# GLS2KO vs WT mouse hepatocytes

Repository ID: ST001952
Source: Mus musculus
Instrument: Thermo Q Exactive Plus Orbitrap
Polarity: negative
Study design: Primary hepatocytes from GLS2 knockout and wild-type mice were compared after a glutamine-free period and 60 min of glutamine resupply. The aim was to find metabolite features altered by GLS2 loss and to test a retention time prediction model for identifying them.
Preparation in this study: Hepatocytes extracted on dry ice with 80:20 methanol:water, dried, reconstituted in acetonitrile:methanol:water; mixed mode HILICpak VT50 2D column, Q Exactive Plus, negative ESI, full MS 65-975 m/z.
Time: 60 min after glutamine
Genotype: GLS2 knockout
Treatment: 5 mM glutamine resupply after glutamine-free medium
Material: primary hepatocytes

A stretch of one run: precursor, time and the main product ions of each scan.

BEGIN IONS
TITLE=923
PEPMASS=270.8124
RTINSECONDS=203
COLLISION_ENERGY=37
126.9051 999
70.9842 124
END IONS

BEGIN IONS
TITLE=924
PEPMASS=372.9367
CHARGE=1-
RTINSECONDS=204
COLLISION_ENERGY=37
126.9050 999
219.0596 47
86.2303 44
END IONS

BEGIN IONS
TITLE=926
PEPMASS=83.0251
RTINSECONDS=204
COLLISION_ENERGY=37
83.0251 999
83.4262 14
END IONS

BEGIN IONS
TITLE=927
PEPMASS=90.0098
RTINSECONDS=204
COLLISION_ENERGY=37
90.0098 999
72.6799 266
72.6837 195
72.6700 162
63.0494 159
END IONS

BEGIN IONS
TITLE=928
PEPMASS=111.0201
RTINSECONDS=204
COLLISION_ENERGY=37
111.0199 999
61.2987 502
81.5729 486
74.5445 484
66.5770 439
END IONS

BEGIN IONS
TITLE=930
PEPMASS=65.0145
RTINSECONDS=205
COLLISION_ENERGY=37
65.0145 999
64.0067 58
END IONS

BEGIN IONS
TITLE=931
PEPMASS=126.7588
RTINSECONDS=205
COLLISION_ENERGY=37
126.9050 999
END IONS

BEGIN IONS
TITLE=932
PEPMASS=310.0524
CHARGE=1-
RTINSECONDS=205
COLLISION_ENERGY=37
102.0563 999
174.0777 738
170.0438 561
114.1485 175
END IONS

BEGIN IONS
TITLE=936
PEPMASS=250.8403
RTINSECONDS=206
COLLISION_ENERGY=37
100.9462 999
250.8404 214
126.9051 177
END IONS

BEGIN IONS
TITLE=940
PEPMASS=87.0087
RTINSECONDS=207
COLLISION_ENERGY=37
50.9347 999
83.5561 999
56.2811 978
END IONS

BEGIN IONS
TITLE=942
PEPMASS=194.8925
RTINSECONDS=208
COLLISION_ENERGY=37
126.9049 999
END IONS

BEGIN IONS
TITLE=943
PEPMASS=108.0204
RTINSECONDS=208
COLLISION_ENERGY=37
90.0098 999
108.0206 432
85.0860 92
END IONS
